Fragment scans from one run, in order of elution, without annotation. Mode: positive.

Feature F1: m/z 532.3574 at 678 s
133.0858=0.06  144.0777=0.05  166.0876=0.03  177.1110=0.02  333.1850=0.02  377.2180=0.02  421.2401=0.02  465.2675=0.01  525.2808=0.02  532.3575=1.00

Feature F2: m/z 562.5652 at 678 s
253.2631=0.06  281.2945=0.68  282.2818=0.39  283.2840=0.09  443.3360=0.06  532.3552=0.08  560.3860=0.05  562.5645=1.00

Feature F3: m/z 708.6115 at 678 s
297.2782=0.05  307.2588=0.12  309.2792=0.16  311.2928=1.00  312.2961=0.18  323.2583=0.47  324.2597=0.07  325.2739=0.17  326.2723=0.07  708.6105=0.46

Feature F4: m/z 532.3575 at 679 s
133.0867=0.04  144.0761=0.07  221.1328=0.04  333.1850=0.04  377.2147=0.03  421.2434=0.04  485.3389=0.03  525.2867=0.03  532.3556=1.00

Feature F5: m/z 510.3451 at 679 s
133.0863=0.04  144.0764=0.04  166.0900=0.03  177.1122=0.06  188.1009=0.03  210.1134=0.02  377.2114=0.02  465.2638=0.03  481.2628=0.03  510.3451=1.00

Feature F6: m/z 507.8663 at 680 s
133.0858=1.00  144.0747=0.61  166.0889=0.68  177.1115=0.92  188.1030=0.28  221.1393=0.38  333.1933=0.25  375.2036=0.22  377.2130=0.37  421.2387=0.35  481.2607=0.42

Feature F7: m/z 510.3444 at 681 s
133.0839=0.05  166.0903=0.03  177.1101=0.06  188.1045=0.05  377.2125=0.03  481.2584=0.03  510.3442=1.00

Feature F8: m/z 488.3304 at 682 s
133.0797=0.07  221.1392=0.06  481.2555=0.08  488.3301=1.00

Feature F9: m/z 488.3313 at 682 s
133.0863=0.06  144.0739=0.05  166.0895=0.04  481.2605=0.08  488.3321=1.00

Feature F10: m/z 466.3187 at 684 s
466.3192=0.92  466.5339=1.00

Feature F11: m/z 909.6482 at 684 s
133.0875=0.02  909.6492=1.00

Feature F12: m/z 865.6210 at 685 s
133.0837=0.01  861.6612=0.01  865.6219=1.00

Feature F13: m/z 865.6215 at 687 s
133.0866=0.01  177.1088=0.01  862.6622=0.01  865.6215=1.00

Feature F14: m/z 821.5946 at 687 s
819.5581=0.01  821.5961=1.00

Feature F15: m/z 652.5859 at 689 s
255.2304=0.53  256.2344=0.10  269.2466=0.70  270.2496=0.13  281.2466=0.54  282.2488=0.13  283.2623=0.76  284.2657=0.14  295.2618=0.26  297.2776=0.13  309.2782=1.00  310.2815=0.19  311.2912=0.08  652.5858=0.75

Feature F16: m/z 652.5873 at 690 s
255.2309=0.48  256.2341=0.08  269.2473=0.67  270.2500=0.12  281.2471=0.63  282.2502=0.13  283.2627=0.93  284.2652=0.17  295.2624=0.40  297.2779=0.13  309.2784=1.00  310.2815=0.19  311.2908=0.08  652.5868=0.83

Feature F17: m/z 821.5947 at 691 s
820.5781=0.03  821.5958=1.00

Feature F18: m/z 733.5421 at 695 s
184.0705=0.06  730.5180=0.03  731.5131=0.03  733.5422=1.00

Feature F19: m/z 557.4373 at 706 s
555.4222=0.71  557.4376=1.00

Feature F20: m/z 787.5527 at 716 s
184.0732=0.09  787.5524=1.00

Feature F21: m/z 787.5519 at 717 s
184.0735=0.06  787.5524=1.00

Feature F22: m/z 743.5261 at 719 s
743.5243=1.00

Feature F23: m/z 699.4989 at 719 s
309.2768=0.07  310.2725=0.04  311.2937=0.12  312.2958=0.06  696.6376=0.05  699.4993=1.00

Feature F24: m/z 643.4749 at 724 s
255.2321=0.10  283.2622=1.00  284.2656=0.30  285.2659=0.07  311.2942=0.10  640.5890=0.14  641.5918=0.14  643.4747=0.52

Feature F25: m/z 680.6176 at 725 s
283.2617=0.40  284.2668=0.06  295.2635=0.05  297.2777=0.62  298.2833=0.17  309.2781=1.00  310.2804=0.21  311.2915=0.05  678.6093=0.05  680.6171=0.39

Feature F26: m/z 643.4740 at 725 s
255.2307=0.06  283.2625=1.00  284.2652=0.27  285.2663=0.05  311.2951=0.05  312.2967=0.05  640.5853=0.15  641.5884=0.15  643.4703=0.13

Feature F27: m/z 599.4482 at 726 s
599.4487=1.00

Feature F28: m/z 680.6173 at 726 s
283.2622=0.55  284.2659=0.09  297.2773=0.41  298.2809=0.09  309.2785=1.00  310.2806=0.25  680.6169=0.43

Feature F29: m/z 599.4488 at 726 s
597.4727=0.05  599.4481=1.00

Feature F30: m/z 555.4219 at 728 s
553.3829=0.04  555.4224=1.00

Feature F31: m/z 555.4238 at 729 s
124.0847=0.04  555.4225=1.00

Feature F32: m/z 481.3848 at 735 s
481.2574=0.05  481.3845=1.00

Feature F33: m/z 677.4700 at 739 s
281.2475=0.09  283.2618=0.80  284.2632=0.08  295.2611=0.11  297.2767=0.45  298.2818=0.05  309.2771=1.00  310.2810=0.12  311.2929=0.21  312.2934=0.04  323.2930=0.07  509.2876=0.04  677.4727=0.38

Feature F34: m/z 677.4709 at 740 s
217.1037=0.05  283.2624=0.83  284.2672=0.05  295.2617=0.13  297.2773=0.31  298.2809=0.05  309.2776=1.00  310.2839=0.09  311.2921=0.23  323.2917=0.05  509.2831=0.06  677.4702=0.30

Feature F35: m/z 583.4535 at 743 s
583.4544=1.00

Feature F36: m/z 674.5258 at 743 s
283.2610=0.21  284.2677=0.23  285.2700=0.11  312.2978=0.25  314.3021=0.17  671.6281=0.24  672.4290=0.11  674.5253=1.00

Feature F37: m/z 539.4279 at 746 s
539.4266=1.00

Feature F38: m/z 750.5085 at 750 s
289.1569=0.05  377.2125=0.06  750.5078=1.00

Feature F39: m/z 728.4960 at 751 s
177.1088=0.04  333.1927=0.09  377.2112=0.11  728.4957=1.00

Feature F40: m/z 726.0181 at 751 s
133.0850=1.00  171.1350=0.65  227.1989=0.62  289.1633=0.71  301.2741=0.63  333.1871=0.90  377.2123=0.79  421.2414=0.65  722.5023=0.52

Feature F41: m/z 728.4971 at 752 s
289.1591=0.06  333.1910=0.09  377.2126=0.05  728.4975=1.00

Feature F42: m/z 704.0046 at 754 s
133.0850=0.52  144.0776=0.35  177.1076=1.00  213.2190=0.40  289.1638=0.71  309.2767=0.51  311.2879=0.40  333.1889=1.00  377.2141=0.98  385.2592=0.34

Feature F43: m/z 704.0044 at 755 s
133.0868=0.61  169.1971=0.36  177.1126=0.66  213.2189=0.49  221.1395=0.38  289.1652=0.46  307.2616=0.50  309.2782=0.60  333.1871=1.00  334.1957=0.62  375.1972=0.41  377.2130=0.79

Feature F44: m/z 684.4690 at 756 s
177.1124=0.03  283.2633=0.03  284.2657=0.02  289.1597=0.03  310.2836=0.03  311.2945=0.03  333.1871=0.08  377.2139=0.07  385.2557=0.03  419.2262=0.03  681.6181=0.03  684.4709=1.00

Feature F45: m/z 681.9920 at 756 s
177.1132=0.28  221.1380=0.22  227.1980=0.24  283.2608=0.60  289.1610=0.49  297.2763=0.21  309.2779=1.00  310.2818=0.39  311.2909=0.24  312.2976=0.25  333.1890=0.42  377.2115=0.33  399.2696=0.20  679.5455=0.25

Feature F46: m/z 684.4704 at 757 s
133.0867=0.02  177.1135=0.01  272.1973=0.02  283.2626=0.03  289.1603=0.05  294.2102=0.02  309.2779=0.02  333.1905=0.06  334.1906=0.02  377.2133=0.04  385.2575=0.01  419.2205=0.02  682.4875=0.02  684.4703=1.00

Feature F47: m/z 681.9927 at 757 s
133.0860=0.51  177.1111=0.44  257.2463=0.36  283.2627=0.67  289.1627=0.50  295.2628=0.49  297.2766=0.29  309.2783=0.98  333.1877=0.91  375.1971=0.31  377.2141=1.00  421.2386=0.36  679.5471=0.29  681.9923=0.30

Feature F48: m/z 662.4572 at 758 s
144.0775=0.02  169.1962=0.02  289.1598=0.05  309.2813=0.03  311.2930=0.04  333.1878=0.05  334.1900=0.02  375.1938=0.03  377.2141=0.04  378.2219=0.02  419.2269=0.02  421.2386=0.02  660.4704=0.02  662.4577=1.00

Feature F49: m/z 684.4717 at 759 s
283.2606=0.07  298.2722=0.05  309.2774=0.10  311.2925=0.08  312.2968=0.05  333.1890=0.07  377.2149=0.07  684.4698=1.00

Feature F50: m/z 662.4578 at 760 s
133.0851=0.02  177.1119=0.02  257.2472=0.01  289.1607=0.05  301.2775=0.01  307.2634=0.01  309.2779=0.02  311.2926=0.04  333.1886=0.06  375.2003=0.02  377.2121=0.04  385.2518=0.02  399.2722=0.02  662.4581=1.00

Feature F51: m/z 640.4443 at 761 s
133.0842=0.03  177.1140=0.02  199.0929=0.02  283.2626=0.34  284.2644=0.07  289.1640=0.04  311.2939=0.27  312.2968=0.07  333.1870=0.07  375.2003=0.02  377.2144=0.04  419.2252=0.02  638.6063=0.11  640.4448=1.00

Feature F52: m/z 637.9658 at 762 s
117.0918=0.06  133.0860=0.15  177.1118=0.11  221.1344=0.06  283.2627=1.00  284.2659=0.19  289.1610=0.16  311.2931=0.86  312.2957=0.15  333.1888=0.33  375.1964=0.09  377.2145=0.20  399.2681=0.11  419.2234=0.07

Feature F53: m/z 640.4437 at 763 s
133.0874=0.02  283.2616=0.37  284.2667=0.09  289.1606=0.03  311.2934=0.29  312.2989=0.09  333.1888=0.06  375.2003=0.02  377.2148=0.07  399.2739=0.02  419.2232=0.03  421.2417=0.02  638.6066=0.12  640.4441=1.00

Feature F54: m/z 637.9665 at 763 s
133.0867=0.09  166.0876=0.06  177.1113=0.05  283.2620=0.95  284.2666=0.24  289.1635=0.11  311.2945=1.00  312.2997=0.17  333.1890=0.19  334.1976=0.05  375.1993=0.07  377.2141=0.17  385.2544=0.05  419.2286=0.06

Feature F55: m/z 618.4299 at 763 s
133.0850=0.03  144.0739=0.02  177.1094=0.02  257.2426=0.03  272.1982=0.02  289.1616=0.05  290.1646=0.03  333.1861=0.07  375.1981=0.02  377.2151=0.06  385.2549=0.02  419.2264=0.02  421.2339=0.02  618.4308=1.00

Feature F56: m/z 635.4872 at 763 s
117.0897=0.07  133.0863=0.10  177.1109=0.13  210.1128=0.09  283.2620=1.00  284.2649=0.09  289.1635=0.11  311.2933=0.84  312.2963=0.08  333.1893=0.18  377.2112=0.18  399.2682=0.08  633.4472=0.07  633.5035=0.16

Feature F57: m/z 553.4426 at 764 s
550.6186=0.03  553.4420=1.00

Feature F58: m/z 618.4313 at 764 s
169.1931=0.01  177.1105=0.02  213.2195=0.01  272.1989=0.01  289.1629=0.03  333.1890=0.07  375.1972=0.01  377.2141=0.05  378.2198=0.01  385.2510=0.01  399.2689=0.01  419.2248=0.01  421.2426=0.02  618.4313=1.00

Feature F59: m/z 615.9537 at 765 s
133.0847=0.45  166.0881=0.16  169.1938=0.17  177.1113=0.21  257.2472=0.18  289.1616=0.42  290.1618=0.15  333.1880=1.00  334.1920=0.26  375.2022=0.18  377.2141=0.67  399.2700=0.17  421.2394=0.20  463.2443=0.15

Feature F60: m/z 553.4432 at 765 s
264.2692=0.04  550.6288=0.03  553.4435=1.00

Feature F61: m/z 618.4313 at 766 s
133.0855=0.02  166.0876=0.02  169.1954=0.02  272.1945=0.02  289.1593=0.04  309.3279=0.02  333.1877=0.06  375.1959=0.03  377.2152=0.04  378.2172=0.02  385.2600=0.02  421.2443=0.02  616.4677=0.02  618.4303=1.00

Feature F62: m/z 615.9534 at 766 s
97.1032=0.21  133.0857=0.49  144.0786=0.27  188.1035=0.23  257.2458=0.23  289.1616=0.76  294.2106=0.26  333.1891=1.00  334.1914=0.24  375.1978=0.22  377.2148=0.53  419.2263=0.21  421.2415=0.28

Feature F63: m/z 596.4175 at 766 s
133.0866=0.02  177.1106=0.02  289.1614=0.04  333.1866=0.07  334.1903=0.02  375.1963=0.02  377.2144=0.07  385.2530=0.01  419.2287=0.02  421.2415=0.02  569.3096=0.01  596.4180=1.00

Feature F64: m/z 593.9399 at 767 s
133.0855=0.43  144.0767=0.22  166.0878=0.22  177.1112=0.30  188.1050=0.20  221.1417=0.22  289.1626=0.56  333.1877=0.92  334.1945=0.22  371.2412=0.20  377.2158=1.00  399.2691=0.17  419.2249=0.19  421.2395=0.20

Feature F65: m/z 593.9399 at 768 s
133.0863=0.28  144.0770=0.27  166.0869=0.12  169.1944=0.13  177.1114=0.25  213.2161=0.15  289.1621=0.57  333.1866=1.00  334.1921=0.14  375.1985=0.18  377.2147=0.65  385.2513=0.17  419.2214=0.27  421.2355=0.18

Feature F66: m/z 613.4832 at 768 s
283.2599=1.00  333.1857=0.67  611.4743=0.80

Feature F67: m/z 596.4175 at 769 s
144.0776=0.02  289.1630=0.06  333.1890=0.08  334.1913=0.02  375.1992=0.02  377.2112=0.04  419.2280=0.02  421.2376=0.03  596.4174=1.00

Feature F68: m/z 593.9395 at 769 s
117.0936=0.25  133.0856=0.37  144.0794=0.21  177.1097=0.24  221.1397=0.23  289.1615=0.42  333.1862=1.00  334.1898=0.20  377.2115=0.65  399.2679=0.20  463.2427=0.19

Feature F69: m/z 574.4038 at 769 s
117.0895=0.01  177.1110=0.02  289.1591=0.04  333.1880=0.07  334.1900=0.02  375.1970=0.01  377.2110=0.05  378.2149=0.01  399.2691=0.02  419.2242=0.02  443.2968=0.01  525.2947=0.01  569.3173=0.01  574.4042=1.00

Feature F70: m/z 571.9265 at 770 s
133.0860=0.40  144.0765=0.15  177.1107=0.26  272.1953=0.20  289.1633=0.64  333.1881=1.00  334.1892=0.19  375.1963=0.19  377.2134=0.65  378.2164=0.17  385.2555=0.23  399.2761=0.15  419.2263=0.27  569.3181=0.29

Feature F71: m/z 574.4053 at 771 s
133.0866=0.01  166.0888=0.01  289.1622=0.04  333.1878=0.06  334.1895=0.02  375.1960=0.02  377.2143=0.05  378.2158=0.01  385.2570=0.01  399.2694=0.01  419.2240=0.01  421.2390=0.01  569.3121=0.02  574.4051=1.00

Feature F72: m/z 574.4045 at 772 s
289.1596=0.07  333.1886=0.14  334.1931=0.04  377.2122=0.08  574.4042=1.00

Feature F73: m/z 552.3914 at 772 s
166.0883=0.02  177.1117=0.02  188.1009=0.01  289.1603=0.03  333.1865=0.05  334.1891=0.02  375.2057=0.02  377.2152=0.05  378.2173=0.02  419.2291=0.03  525.2856=0.02  550.6248=0.02  552.3905=1.00

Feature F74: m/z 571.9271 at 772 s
169.1956=0.39  177.1113=0.39  289.1634=0.65  333.1888=1.00  377.2123=0.44  569.4721=0.58

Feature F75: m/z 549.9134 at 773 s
133.0876=0.16  144.0776=0.14  166.0892=0.20  177.1124=0.21  188.1046=0.15  257.2462=0.14  289.1612=0.34  333.1870=1.00  334.1935=0.19  375.1991=0.17  377.2155=0.40  399.2675=0.26  419.2290=0.18  525.2882=0.26

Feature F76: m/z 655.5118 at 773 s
283.2620=0.12  655.5105=1.00

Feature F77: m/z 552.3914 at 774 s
133.0848=0.02  144.0759=0.01  177.1119=0.01  289.1596=0.02  333.1866=0.07  334.1928=0.02  375.1954=0.02  377.2137=0.05  378.2184=0.02  385.2583=0.01  419.2264=0.02  421.2357=0.02  550.6237=0.02  552.3905=1.00

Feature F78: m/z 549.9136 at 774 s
133.0846=0.30  144.0763=0.20  177.1101=0.44  257.2465=0.20  289.1626=0.60  333.1863=1.00  334.1870=0.19  375.2013=0.27  377.2138=0.71  378.2151=0.18  419.2257=0.22  421.2396=0.22  507.2874=0.18  525.2889=0.40

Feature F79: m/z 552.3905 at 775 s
289.1627=0.07  333.1857=0.13  375.1915=0.05  377.2120=0.09  421.2305=0.07  550.6262=0.05  552.3914=1.00

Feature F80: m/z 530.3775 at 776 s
177.1095=0.04  289.1599=0.05  333.1871=0.07  334.1877=0.03  375.1970=0.03  377.2113=0.05  530.3770=1.00

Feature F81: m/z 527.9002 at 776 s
289.1630=0.45  333.1884=0.69  375.2005=0.39  377.2168=1.00  385.2556=0.30  481.2574=0.32  525.2907=0.50

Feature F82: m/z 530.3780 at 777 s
289.1605=0.04  333.1861=0.09  377.2137=0.06  419.2223=0.03  421.2347=0.02  437.2404=0.03  525.2813=0.03  530.3779=1.00

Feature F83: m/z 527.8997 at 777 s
133.0847=0.24  144.0786=0.47  169.1937=0.23  177.1100=0.31  213.2203=0.30  289.1620=0.45  333.1871=1.00  375.2010=0.50  377.2130=0.64  419.2241=0.25  525.2878=0.40  525.4454=0.27

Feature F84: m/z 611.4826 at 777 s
283.2650=0.06  609.4695=0.04  611.4823=1.00

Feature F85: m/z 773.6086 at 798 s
773.6089=1.00

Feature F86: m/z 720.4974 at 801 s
309.2758=0.05  333.1850=0.06  377.2157=0.06  718.5215=0.05  720.4966=1.00

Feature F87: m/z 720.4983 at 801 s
177.1116=0.06  289.1588=0.05  333.1906=0.10  377.2114=0.09  720.4976=1.00

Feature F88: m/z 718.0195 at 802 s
177.1126=0.38  333.1864=1.00  375.1943=0.51  377.2122=0.40  718.0161=0.34

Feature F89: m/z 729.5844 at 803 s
698.4844=0.01  729.5839=1.00

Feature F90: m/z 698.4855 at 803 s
289.1623=0.06  309.2773=0.08  310.2811=0.17  311.2929=0.17  312.2964=0.13  333.1912=0.06  377.2195=0.06  695.6354=0.09  696.6420=0.05  698.4863=1.00

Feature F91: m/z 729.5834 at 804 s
698.4811=0.01  727.5719=0.01  729.5820=1.00

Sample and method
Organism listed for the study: Homo sapiens
Instrument: maXis
Preparation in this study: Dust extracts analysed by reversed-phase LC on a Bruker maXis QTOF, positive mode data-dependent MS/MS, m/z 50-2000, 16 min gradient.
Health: no asthma
Material: child mattress dust
Data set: Mattress Dust
